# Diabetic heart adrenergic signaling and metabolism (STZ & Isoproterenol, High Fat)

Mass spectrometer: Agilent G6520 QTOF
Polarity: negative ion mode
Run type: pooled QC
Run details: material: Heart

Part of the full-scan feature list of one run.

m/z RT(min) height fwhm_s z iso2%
756.531 2.20 1.1e3 5 - -
613.401 2.20 1.1e3 6 - -
229.040 2.20 8.8e2 13 - -
794.558 2.21 2.8e3 10 1 65
281.028 2.21 2.6e3 14 - -
689.483 2.21 1.9e3 6 - -
660.510 2.21 1.7e3 8 - -
576.313 2.21 1.4e3 12 - -
263.032 2.21 1.2e3 12 - -
778.545 2.21 1.2e3 15 - -
269.046 2.21 1.1e3 13 - -
509.335 2.21 1.1e3 17 - -
1015.193 2.21 1.0e3 9 - -
423.296 2.21 8.6e2 11 - -
729.502 2.23 4.6e3 11 1 -
1121.668 2.23 3.2e3 8 1 72
243.052 2.23 2.2e3 16 - -
858.563 2.23 2.1e3 14 - -
733.520 2.23 1.9e3 12 1 -
757.526 2.23 1.9e3 14 1 -
435.313 2.23 8.3e2 7 - -
731.512 2.25 4.0e3 13 1 -
578.318 2.25 3.2e3 6 - -
587.302 2.25 2.6e3 13 1 -
698.583 2.25 1.6e3 6 - -
1017.193 2.25 1.3e3 10 1 50
700.571 2.25 1.3e3 8 - -
1016.195 2.25 1.1e3 9 - -
825.583 2.25 1.0e3 11 - -
718.525 2.25 9.9e2 8 - -
648.596 2.25 8.3e2 10 - -
697.517 2.26 1.0e3 8 - -
737.315 2.26 1.0e3 12 1 94
607.364 2.26 9.5e2 8 - -
124.001 2.28 2.4e3 15 - -
755.520 2.28 2.3e3 13 - -
580.327 2.28 2.1e3 6 1 -
717.504 2.28 2.0e3 11 - -
702.575 2.28 1.7e3 11 - -
120.033 2.28 1.5e3 26 - -
1009.974 2.28 1.2e3 18 - -
719.502 2.28 1.1e3 10 - -
759.538 2.28 1.0e3 6 - -
827.555 2.28 9.4e2 13 - -
824.954 2.28 8.4e2 13 - -
465.156 2.30 2.6e3 13 1 -
1112.954 2.30 2.1e3 16 - -
1159.961 2.30 1.8e3 17 - -
135.888 2.30 8.8e2 10 - -
661.478 2.31 3.2e3 6 1 45
752.535 2.31 1.5e3 12 - -
660.529 2.31 1.4e3 5 - -
938.967 2.31 1.2e3 26 - -
691.954 2.31 1.2e3 22 - -
613.881 2.31 1.1e3 14 - -
836.602 2.31 1.1e3 6 - -
615.876 2.31 1.0e3 8 - -
745.902 2.31 8.3e2 12 - -
711.543 2.33 3.1e3 10 1 -
709.530 2.33 3.0e3 14 1 -
136.885 2.33 2.5e3 10 - -
991.924 2.33 2.4e3 17 - -
713.551 2.33 1.6e3 12 - -
1121.986 2.33 1.5e3 22 - -
749.541 2.33 1.2e3 8 - -
737.537 2.33 9.4e2 13 1 -
449.319 2.33 8.9e2 9 - -
877.924 2.33 8.6e2 10 - -
93.030 2.35 4.4e3 8 - -
641.535 2.35 3.9e3 9 - -
841.942 2.35 3.8e3 16 - -
635.189 2.35 2.6e3 17 1 54
751.548 2.35 2.0e3 9 1 -
515.135 2.35 1.6e3 9 - -
149.996 2.35 1.1e3 8 - -
467.159 2.35 9.7e2 13 - -
739.565 2.35 9.6e2 10 - -
280.037 2.35 8.8e2 5 - -
993.923 2.35 8.3e2 9 - -
321.064 2.36 4.4e3 8 1 40
603.504 2.36 2.1e3 8 - -
395.082 2.36 1.8e3 9 - -
501.083 2.36 1.3e3 5 - -
537.255 2.36 9.4e2 15 - -
367.230 2.38 4.7e3 5 - -
355.098 2.38 4.6e3 6 - -
593.343 2.38 3.5e3 4 - -
264.150 2.38 2.9e3 5 - -
592.846 2.38 2.9e3 8 - -
519.095 2.38 2.1e3 6 - -
357.098 2.38 2.0e3 9 - -
369.228 2.38 1.7e3 6 - -
205.027 2.38 1.4e3 6 - -
331.255 2.40 3.0e3 7 - -
848.555 2.40 1.6e3 6 - -
699.493 2.40 1.4e3 9 - -
309.210 2.40 1.3e3 8 - -
146.075 2.40 1.1e3 6 - -
476.295 2.40 8.7e2 4 - -
574.297 2.41 4.2e3 6 - -
253.207 2.41 3.9e3 6 - -
1000.540 2.41 3.9e3 5 1 -
612.309 2.41 3.1e3 6 - -
1024.543 2.41 2.9e3 4 - -
1100.621 2.41 2.9e3 6 - -
662.294 2.41 2.7e3 5 - -
551.291 2.41 2.6e3 6 - -
225.175 2.41 2.2e3 4 - -
251.190 2.41 2.2e3 4 - -
277.203 2.41 2.2e3 3 - -
1016.564 2.41 2.0e3 6 1 -
242.071 2.41 1.8e3 6 - -
329.237 2.41 1.8e3 9 - -
271.089 2.41 1.5e3 14 - -
614.303 2.41 1.4e3 7 - -
512.224 2.41 1.4e3 9 - -
487.200 2.41 1.2e3 5 - -
550.296 2.43 4.2e3 8 - -
990.555 2.43 4.1e3 6 1 45
500.341 2.43 3.5e3 6 - -
1002.553 2.43 3.4e3 6 - -
576.310 2.43 3.3e3 6 - -
564.333 2.43 3.1e3 6 - -
498.325 2.43 2.8e3 7 - -
1014.552 2.43 2.3e3 5 1 -
227.192 2.43 2.2e3 5 - -
489.213 2.43 2.1e3 6 - -
562.309 2.43 2.0e3 4 - -
774.529 2.43 1.7e3 8 - -
526.293 2.43 1.7e3 7 - -
776.542 2.43 1.5e3 23 - -
594.345 2.43 1.5e3 12 - -
620.331 2.43 1.5e3 6 - -
749.512 2.43 1.5e3 8 - -
299.246 2.43 1.3e3 6 - -
488.260 2.43 1.3e3 6 - -
145.007 2.43 1.2e3 10 - -
802.561 2.43 1.1e3 10 - -
129.021 2.43 1.1e3 8 - -
642.327 2.43 1.0e3 8 - -
894.572 2.43 9.7e2 24 - -
202.098 2.43 9.0e2 16 - -
821.591 2.43 8.9e2 35 - -
518.304 2.45 4.5e3 7 - -
461.251 2.45 4.4e3 8 1 -
1073.631 2.45 4.4e3 5 1 -
1101.657 2.45 4.1e3 6 1 -
269.204 2.45 3.6e3 6 - -
520.322 2.45 3.3e3 7 - -
1018.583 2.45 3.3e3 7 1 33
460.240 2.45 3.2e3 9 - -
952.541 2.45 2.9e3 7 1 -
514.285 2.45 2.9e3 8 - -
607.340 2.45 2.8e3 7 - -
1127.642 2.45 2.8e3 8 1 31
957.571 2.45 2.5e3 7 - -
544.303 2.45 2.4e3 11 - -
393.230 2.45 2.1e3 6 - -
1076.643 2.45 2.1e3 5 - -
271.217 2.45 2.1e3 8 - -
970.582 2.45 1.8e3 7 1 -
966.556 2.45 1.6e3 6 1 -
750.525 2.45 1.4e3 11 - -
845.644 2.45 1.4e3 5 - -
478.295 2.45 1.4e3 9 - -
678.331 2.45 1.3e3 8 - -
470.290 2.45 1.3e3 6 - -
788.519 2.45 1.2e3 20 - -
407.202 2.45 1.1e3 10 - -
994.584 2.45 1.1e3 6 - -
804.570 2.45 1.1e3 6 - -
746.497 2.45 9.9e2 6 - -
545.298 2.45 9.5e2 9 - -
1047.615 2.45 9.4e2 5 - -
764.499 2.45 8.7e2 18 - -
468.233 2.46 4.5e3 8 - -
928.539 2.46 4.3e3 7 1 -
930.555 2.46 3.9e3 8 1 -
1103.677 2.46 3.0e3 6 1 -
356.090 2.46 2.8e3 7 - -
224.059 2.46 2.7e3 9 - -
124.995 2.46 2.4e3 10 - -
954.552 2.46 2.2e3 8 1 -
267.187 2.46 2.2e3 7 - -
423.237 2.46 2.1e3 8 - -
944.571 2.46 1.9e3 7 1 -
1052.613 2.46 1.9e3 8 - -
942.560 2.46 1.7e3 7 1 -
972.600 2.46 1.7e3 6 - -
419.241 2.46 1.6e3 7 - -
421.223 2.46 1.6e3 5 - -
125.028 2.46 1.4e3 10 - -
609.367 2.46 1.3e3 7 - -
444.280 2.46 1.2e3 6 - -
778.557 2.46 1.2e3 6 - -
432.967 2.46 1.2e3 7 - -
981.566 2.46 1.1e3 6 - -
892.575 2.46 1.1e3 22 - -
334.046 2.46 9.9e2 8 - -
502.271 2.46 9.4e2 11 - -
